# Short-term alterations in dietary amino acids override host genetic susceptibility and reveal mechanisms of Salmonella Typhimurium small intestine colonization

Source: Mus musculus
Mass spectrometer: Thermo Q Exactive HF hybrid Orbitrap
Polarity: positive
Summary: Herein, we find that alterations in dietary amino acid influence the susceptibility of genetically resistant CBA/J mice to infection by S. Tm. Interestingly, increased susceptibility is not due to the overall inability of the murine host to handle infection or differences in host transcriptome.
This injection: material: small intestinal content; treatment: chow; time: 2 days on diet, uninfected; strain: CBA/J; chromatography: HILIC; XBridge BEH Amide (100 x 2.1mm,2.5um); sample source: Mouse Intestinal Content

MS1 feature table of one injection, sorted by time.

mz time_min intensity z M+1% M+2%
458.770 5.51 7.1e5 - - -
542.731 5.52 6.6e5 1 9 50
668.434 5.52 7.2e5 1 33 8
943.526 5.52 6.9e5 1 54 18
226.155 5.53 2.6e6 - - -
158.040 5.53 8.6e5 - - -
182.058 5.54 5.4e5 1 10 7
197.140 5.54 6.0e5 - - -
158.040 5.54 1.6e6 - - -
959.521 5.54 5.0e5 - - -
133.032 5.56 1.0e6 - - -
215.093 5.56 6.6e5 1 12 -
197.140 5.56 5.8e5 1 10 -
513.299 5.57 4.6e5 1 33 -
685.359 5.57 1.1e6 1 28 -
133.032 5.58 1.8e6 1 6 -
201.087 5.58 9.1e5 - - -
225.970 5.58 5.7e5 - - -
219.098 5.58 1.3e6 - - -
106.050 5.58 6.9e5 - - -
760.268 5.58 5.2e5 1 38 15
295.009 5.58 3.9e5 - - -
433.265 5.59 6.5e5 1 29 -
119.083 5.59 6.4e5 - - -
117.762 5.59 3.8e5 3 39 -
273.121 5.59 1.1e6 1 10 10
118.412 5.59 3.7e5 - - -
182.092 5.60 7.6e5 - - -
106.050 5.60 6.9e5 - - -
235.165 5.60 4.9e5 - - -
209.128 5.61 5.0e5 1 12 -
133.032 5.61 1.7e6 - - -
140.068 5.61 6.2e5 1 8 -
304.165 5.61 5.0e5 1 25 -
209.128 5.62 4.3e5 - - -
203.139 5.62 1.4e6 - - -
324.132 5.62 5.1e5 - - -
152.082 5.62 4.7e5 - - -
658.296 5.62 4.4e5 1 32 -
307.092 5.62 4.1e5 1 17 -
722.312 5.63 3.2e6 1 35 8
162.112 5.63 1.8e6 - - -
312.132 5.63 8.4e5 1 12 10
271.105 5.63 6.1e5 1 13 -
609.300 5.63 4.1e5 1 26 -
706.838 5.63 4.1e5 2 111 -
311.075 5.63 4.1e5 1 13 -
423.090 5.63 3.8e5 - - -
263.117 5.63 3.8e5 - - -
241.079 5.63 6.4e5 1 9 -
106.086 5.64 7.5e5 - - -
227.139 5.64 5.3e5 1 15 -
231.145 5.64 3.9e5 - - -
233.150 5.65 1.9e6 1 12 -
706.338 5.65 9.4e5 - - -
524.248 5.65 3.9e5 - - -
262.119 5.65 4.5e5 1 17 -
273.119 5.66 8.8e5 - - -
204.123 5.66 3.2e6 1 10 -
486.292 5.66 6.7e5 1 23 -
212.103 5.67 5.6e5 - - -
338.171 5.67 4.3e5 - - -
304.186 5.68 1.3e6 1 13 -
283.140 5.68 1.1e6 1 15 -
294.181 5.69 6.5e5 1 17 -
409.244 5.69 4.1e5 1 19 -
264.134 5.69 3.0e6 1 14 -
346.197 5.69 8.4e5 - - -
223.108 5.69 7.4e5 1 10 -
929.545 5.69 4.1e5 1 57 -
291.163 5.70 1.2e6 1 9 -
102.091 5.70 6.7e5 - - -
401.239 5.70 4.8e5 - - -
669.437 5.70 4.3e5 1 23 -
324.095 5.70 3.9e5 - - -
226.071 5.70 3.9e5 - - -
162.076 5.70 2.0e6 - - -
360.212 5.70 6.6e5 - - -
359.229 5.71 3.3e6 1 18 -
558.186 5.71 1.9e6 1 25 -
184.064 5.71 8.6e5 - - -
535.089 5.71 7.6e5 - - -
378.133 5.71 4.6e5 - - -
668.434 5.71 1.3e6 - - -
281.149 5.71 8.1e5 - - -
92.037 5.71 5.7e5 - - -
347.192 5.71 5.5e5 - - -
345.213 5.71 4.6e5 - - -
288.155 5.71 4.4e5 - - -
290.150 5.71 3.8e5 - - -
505.192 5.71 3.8e5 - - -
168.066 5.72 1.6e6 - - -
329.145 5.72 5.2e5 - - -
208.064 5.72 1.3e6 - - -
440.112 5.72 6.9e5 1 25 -
157.097 5.72 4.1e5 - - -
209.092 5.72 3.9e5 - - -
261.144 5.72 1.7e6 1 19 -
514.160 5.72 1.4e6 1 26 -
344.145 5.72 1.4e6 1 18 -
